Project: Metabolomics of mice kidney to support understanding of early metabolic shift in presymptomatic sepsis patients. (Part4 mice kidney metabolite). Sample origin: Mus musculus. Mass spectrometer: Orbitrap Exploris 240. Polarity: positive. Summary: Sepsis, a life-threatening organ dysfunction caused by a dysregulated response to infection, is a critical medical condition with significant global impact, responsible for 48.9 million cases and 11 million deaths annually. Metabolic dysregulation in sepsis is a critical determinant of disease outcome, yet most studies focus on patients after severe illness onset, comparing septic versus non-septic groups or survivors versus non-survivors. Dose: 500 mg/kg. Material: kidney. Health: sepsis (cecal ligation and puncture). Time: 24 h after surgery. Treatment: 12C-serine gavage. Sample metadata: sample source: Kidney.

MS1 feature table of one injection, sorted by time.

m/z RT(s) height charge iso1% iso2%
81.070 479 1.2e6 - - -
177.127 479 9.1e5 - - -
309.204 479 7.1e5 - - -
97.101 479 5.4e5 - - -
179.107 479 5.3e5 - - -
135.080 479 5.3e5 - - -
277.179 479 3.9e5 - - -
236.907 479 3.2e5 - - -
255.136 479 3.1e5 - - -
205.159 479 2.9e5 - - -
187.148 479 2.8e5 - - -
249.185 480 6.3e5 - - -
427.317 480 3.8e5 - - -
209.154 480 1.1e6 - - -
225.196 481 1.2e6 - - -
228.269 481 7.6e5 - - -
213.149 481 3.2e5 - - -
181.122 481 3.1e5 - - -
285.206 481 2.5e5 - - -
295.190 482 4.9e5 - - -
369.384 482 4.1e5 - - -
490.265 482 3.9e5 - - -
372.244 482 2.7e5 - - -
198.185 482 7.9e5 - - -
313.077 482 2.4e5 - - -
288.290 484 1.1e6 - - -
384.275 484 2.9e5 - - -
210.185 484 2.7e5 - - -
227.201 484 6.7e5 - - -
381.298 484 5.3e5 - - -
281.138 484 4.6e5 - - -
319.175 484 3.9e5 - - -
223.169 484 3.2e5 - - -
302.269 485 1.4e6 - - -
437.194 485 9.6e5 1 36 -
446.254 485 8.4e5 - - -
376.298 485 7.9e5 - - -
119.085 485 7.5e5 - - -
171.138 485 5.3e5 - - -
460.270 485 4.6e5 - - -
173.154 485 3.7e5 - - -
184.170 485 3.4e5 - - -
453.168 485 2.9e5 - - -
251.173 485 2.7e5 - - -
488.301 485 2.7e5 - - -
249.206 485 1.6e6 1 14 -
219.138 485 9.6e5 - - -
254.211 485 4.1e5 - - -
620.363 485 3.9e5 - - -
271.188 485 3.3e5 - - -
230.248 487 7.1e5 - - -
217.122 487 4.5e5 - - -
214.253 487 4.5e5 - - -
225.128 487 3.3e5 - - -
331.217 487 3.0e5 - - -
283.188 487 3.0e5 - - -
171.102 488 1.9e6 - - -
129.055 488 8.1e5 - - -
189.112 488 8.1e5 - - -
430.347 488 6.7e5 - - -
706.329 488 5.5e5 - - -
253.180 488 4.8e5 - - -
377.301 488 3.9e5 - - -
143.070 488 3.8e5 - - -
111.044 488 2.6e5 - - -
209.154 489 1.5e6 1 17 -
249.146 489 9.0e5 - - -
200.237 489 3.6e5 - - -
135.117 489 3.5e5 - - -
153.127 489 3.5e5 - - -
253.141 489 2.8e5 - - -
149.132 489 2.6e5 - - -
278.209 489 1.3e6 1 14 -
221.117 489 1.2e6 - - -
135.080 489 1.1e6 - - -
290.269 489 1.1e6 - - -
277.180 489 1.0e6 - - -
310.235 489 9.6e5 - - -
149.096 489 5.7e5 - - -
201.127 489 4.9e5 - - -
177.127 489 3.6e5 - - -
294.206 489 3.6e5 - - -
219.174 489 2.8e5 - - -
387.193 490 4.2e5 - - -
347.126 493 1.3e6 1 24 -
311.128 493 5.6e5 - - -
223.075 493 3.4e5 - - -
356.186 493 2.6e5 - - -
344.243 493 2.6e5 - - -
230.248 494 4.7e5 - - -
129.127 494 3.5e5 - - -
149.023 495 1.5e6 - - -
177.055 495 7.4e5 - - -
163.039 495 4.7e5 - - -
251.127 495 4.1e5 - - -
203.143 495 3.9e5 - - -
645.401 495 1.1e6 - - -
239.162 495 1.0e6 - - -
111.117 495 8.9e5 - - -
263.081 495 4.5e5 - - -
342.170 495 2.4e5 - - -
229.143 496 7.6e5 - - -
304.300 496 7.1e5 - - -
87.078 496 4.7e5 - - -
343.209 496 2.8e5 - - -
491.309 497 1.5e6 2 46 -
337.075 497 1.5e6 1 23 -
315.093 497 1.4e6 - - -
469.296 497 1.0e6 2 60 -
224.062 497 8.9e5 - - -
299.062 497 8.6e5 - - -
332.120 497 7.4e5 - - -
225.060 497 7.1e5 - - -
298.082 497 6.9e5 - - -
299.078 497 5.6e5 - - -
430.888 497 4.8e5 - - -
432.885 497 3.4e5 - - -
346.135 497 2.7e5 - - -
428.891 497 2.6e5 - - -
288.290 497 1.5e6 1 17 -
447.283 497 8.5e5 - - -
288.253 497 6.3e5 - - -
744.453 497 6.2e5 - - -
268.227 497 6.2e5 - - -
788.479 497 4.5e5 - - -
425.270 497 4.4e5 - - -
290.209 497 2.7e5 - - -
700.427 498 5.4e5 - - -
656.401 498 4.4e5 - - -
612.374 498 3.8e5 - - -
130.159 499 2.7e5 - - -
711.440 499 2.5e5 2 75 -
667.414 499 8.4e5 2 74 -
325.201 499 5.7e5 - - -
689.427 499 4.5e5 2 92 -
185.154 499 4.2e5 - - -
337.271 499 3.7e5 - - -
167.143 499 3.5e5 - - -
567.364 499 3.4e5 - - -
645.401 500 1.3e6 2 74 -
267.157 500 2.4e5 - - -
249.183 501 1.1e6 - - -
191.179 501 8.3e5 - - -
209.190 501 8.0e5 - - -
135.117 501 3.8e5 - - -
153.127 501 3.0e5 - - -
310.201 501 6.4e5 - - -
315.157 501 3.2e5 - - -
272.258 502 1.3e6 - - -
832.506 502 1.3e6 1 51 -
294.206 502 1.2e6 1 15 -
876.533 502 8.9e5 1 51 -
920.559 502 6.0e5 1 52 -
221.117 502 4.6e5 - - -
277.180 502 3.0e5 - - -
964.585 502 2.9e5 - - -
788.480 502 1.7e6 1 47 -
425.270 502 1.5e6 2 56 -
231.159 502 1.5e6 - - -
189.073 502 1.5e6 1 9 -
175.096 502 7.4e5 - - -
403.257 502 5.9e5 2 52 -
101.023 502 4.8e5 - - -
269.173 502 4.5e5 - - -
119.034 502 4.5e5 - - -
253.141 502 3.2e5 - - -
416.756 502 3.0e5 - - -
460.781 502 2.6e5 - - -
307.248 502 2.5e5 - - -
612.375 503 1.8e6 1 36 -
568.348 503 1.4e6 1 33 -
524.322 503 1.1e6 1 31 -
682.290 503 5.8e5 - - -
436.270 503 4.0e5 - - -
353.266 503 3.3e5 - - -
698.265 503 2.8e5 - - -
309.206 504 1.8e6 1 17 -
480.296 504 6.1e5 1 30 -
264.873 504 2.4e5 - - -
367.257 504 5.0e5 - - -
330.227 506 3.6e5 - - -
86.060 506 2.9e5 - - -
296.222 506 2.4e5 - - -
239.164 506 1.6e6 1 15 -
205.159 506 6.5e5 - - -
183.102 506 4.4e5 - - -
135.080 506 4.0e5 - - -
256.191 506 4.0e5 - - -
310.201 507 7.6e5 - - -
368.301 507 4.0e5 - - -
198.185 508 2.4e5 - - -
331.188 508 9.4e5 1 16 -
301.249 508 5.7e5 - - -
197.081 508 2.4e5 - - -
291.196 509 9.4e5 1 20 -
165.055 509 4.0e5 - - -
253.143 509 2.7e5 - - -
365.278 510 1.7e6 1 21 -
240.232 510 7.7e5 - - -
186.185 510 3.1e5 - - -
203.107 511 1.6e6 1 13 -
221.117 511 1.2e6 1 13 -
280.248 511 7.2e5 - - -
263.222 511 4.3e5 - - -
315.135 511 3.8e5 - - -
294.206 511 3.3e5 - - -
354.285 512 1.9e6 1 17 -
238.144 512 6.2e5 - - -
320.243 512 3.4e5 - - -
230.211 512 3.6e5 - - -
235.169 517 1.1e6 1 15 -
256.300 517 8.5e5 1 18 -
87.084 517 2.4e5 - - -
267.157 520 8.0e5 - - -
189.112 520 6.2e5 - - -
129.055 520 5.3e5 - - -
101.060 520 3.0e5 - - -
337.235 522 5.6e5 - - -
382.296 522 4.6e5 - - -
297.243 522 4.4e5 - - -
279.232 522 4.4e5 - - -
332.280 522 4.3e5 - - -
315.253 522 3.9e5 - - -
297.204 522 6.4e5 - - -
315.264 523 6.9e5 1 18 -
288.253 524 2.5e5 - - -
219.174 525 4.4e5 - - -
212.201 526 4.3e5 - - -
98.984 526 3.1e5 - - -
177.127 526 3.0e5 - - -
163.075 526 2.8e5 - - -
211.109 526 2.7e5 - - -
161.096 526 4.8e5 - - -
308.936 528 2.6e5 - - -
657.428 528 8.6e5 2 77 -
394.303 528 4.3e5 - - -
499.265 528 3.2e5 - - -
427.328 528 2.8e5 - - -
158.027 528 2.6e5 - - -
879.552 529 1.9e6 1 60 -
467.239 529 1.9e6 1 36 -
91.738 529 1.8e6 - - -
863.588 529 1.8e6 1 57 27
540.269 529 1.7e6 1 47 -
376.293 529 1.6e6 - - -
93.628 529 1.3e6 - - -
94.180 529 1.1e6 - - -
93.853 529 1.1e6 - - -
451.276 529 1.1e6 1 29 -
824.626 529 9.1e5 - - -
213.149 529 9.0e5 - - -
413.320 529 8.0e5 1 38 -
846.609 529 6.4e5 - - -
868.656 529 6.4e5 - - -
412.336 529 5.9e5 - - -
107.588 529 5.3e5 - - -
513.245 529 5.2e5 - - -
497.272 529 5.1e5 - - -
457.358 529 5.1e5 - - -
869.596 529 4.7e5 - - -
878.548 529 4.6e5 - - -
839.641 529 4.0e5 - - -
428.333 529 3.3e5 - - -
444.362 529 1.2e6 1 28 -
203.086 529 1.1e6 - - -
316.321 529 8.1e5 - - -
581.232 529 7.1e5 - - -
267.172 529 7.0e5 - - -
613.169 529 6.9e5 - - -
869.662 529 5.6e5 - - -
503.290 529 5.5e5 1 37 -
646.437 529 4.6e5 - - -
783.553 530 1.8e6 1 53 -
474.354 530 4.7e5 - - -
603.214 530 3.1e5 - - -
257.211 531 1.1e6 - - -
366.285 531 8.9e5 - - -
349.259 531 7.0e5 - - -
248.258 531 6.2e5 - - -
170.118 531 3.3e5 - - -
792.592 531 2.6e5 - - -
310.311 532 1.2e6 1 21 -
387.214 532 6.8e5 - - -
239.070 532 2.6e5 - - -
335.125 532 1.1e6 1 20 -
265.216 532 4.9e5 - - -
351.099 532 3.0e5 - - -
266.209 533 1.4e6 - - -
195.102 533 5.2e5 - - -
223.097 533 4.6e5 - - -
269.248 533 4.6e5 - - -
332.293 534 3.4e5 - - -
381.298 535 3.5e5 - - -
361.222 535 1.8e6 1 18 -
383.204 535 8.4e5 1 23 -
129.055 535 6.9e5 - - -
378.249 535 3.0e5 - - -
223.064 536 1.7e6 - - -
167.055 536 9.8e5 - - -
371.101 536 8.6e5 1 30 19
298.082 536 6.8e5 - - -
299.062 536 5.6e5 - - -
411.094 536 4.8e5 - - -
299.079 536 4.6e5 - - -
281.173 536 4.2e5 - - -
203.128 536 3.9e5 - - -
149.045 536 3.8e5 - - -
181.071 536 3.1e5 - - -
217.143 536 2.9e5 - - -
163.060 536 2.8e5 - - -
143.070 536 2.5e5 - - -
222.183 537 1.5e6 - - -
233.211 539 4.6e5 - - -
317.115 539 4.2e5 - - -
181.050 539 3.9e5 - - -
359.291 539 2.8e5 - - -
682.290 539 5.7e5 1 35 -
698.265 539 2.6e5 - - -
553.408 539 2.5e5 - - -
332.331 540 3.3e5 - - -
129.055 541 3.9e5 - - -
281.173 541 3.8e5 - - -
277.237 541 2.5e5 - - -
399.235 541 7.3e5 - - -
359.243 541 3.2e5 - - -
271.227 543 1.3e6 1 19 -
285.242 543 8.2e5 1 18 -
355.215 543 3.7e5 - - -
293.209 543 2.4e5 - - -
292.285 543 7.2e5 - - -
275.258 543 6.9e5 - - -
275.222 543 6.5e5 - - -
380.301 545 1.6e6 1 20 -
719.492 545 7.7e5 1 39 -
397.237 545 6.4e5 - - -
392.281 545 5.8e5 - - -
357.245 545 4.1e5 - - -
727.478 545 3.6e5 - - -
415.247 545 3.2e5 - - -
375.255 545 3.2e5 - - -
406.297 545 2.7e5 - - -
887.418 546 4.3e5 - - -
676.748 546 2.5e5 - - -
304.248 546 2.4e5 - - -
321.167 547 7.4e5 - - -
200.201 547 1.2e6 - - -
297.082 547 6.3e5 - - -
750.032 548 2.7e5 - - -
421.323 549 7.2e5 - - -
363.320 549 5.6e5 - - -
163.112 549 2.6e5 - - -
710.133 549 2.8e5 - - -
748.456 549 2.8e5 - - -
423.242 550 5.7e5 - - -
748.878 550 5.3e5 - - -
676.603 550 5.1e5 - - -
467.206 550 3.3e5 - - -
445.224 550 2.8e5 - - -
837.329 550 2.4e5 - - -
421.223 551 1.3e6 - - -
416.268 551 1.0e6 - - -
319.284 551 9.1e5 - - -
459.179 551 8.6e5 - - -
247.227 551 7.8e5 - - -
886.103 551 4.9e5 - - -
835.276 551 3.6e5 - - -
676.557 551 3.1e5 - - -
837.742 551 2.6e5 - - -
787.704 551 6.5e5 - - -
788.982 551 6.0e5 - - -
748.931 551 4.3e5 - - -
353.266 551 3.6e5 - - -
712.028 551 3.5e5 1 60 -
255.232 551 3.3e5 - - -
792.257 551 3.2e5 - - -
886.668 552 6.9e5 - - -
835.803 552 5.6e5 - - -
837.272 552 3.9e5 - - -
889.660 552 3.3e5 - - -
747.038 552 3.3e5 - - -
887.790 552 3.1e5 - - -
792.197 552 3.0e5 - - -
528.411 552 2.4e5 - - -
788.150 553 1.9e6 - - -
291.253 553 1.2e6 - - -
710.435 553 8.2e5 - - -
788.426 553 7.3e5 - - -
352.306 553 5.9e5 - - -
308.280 553 5.7e5 - - -
791.034 553 5.4e5 - - -
326.378 553 4.1e5 - - -
835.743 553 3.8e5 - - -
711.781 553 2.9e5 - - -
698.264 553 2.8e5 - - -
745.877 553 2.5e5 - - -
836.682 553 2.5e5 - - -
709.235 553 1.9e6 - - -
834.628 553 8.6e5 - - -
835.627 553 7.8e5 1 44 -
675.653 553 7.7e5 - - -
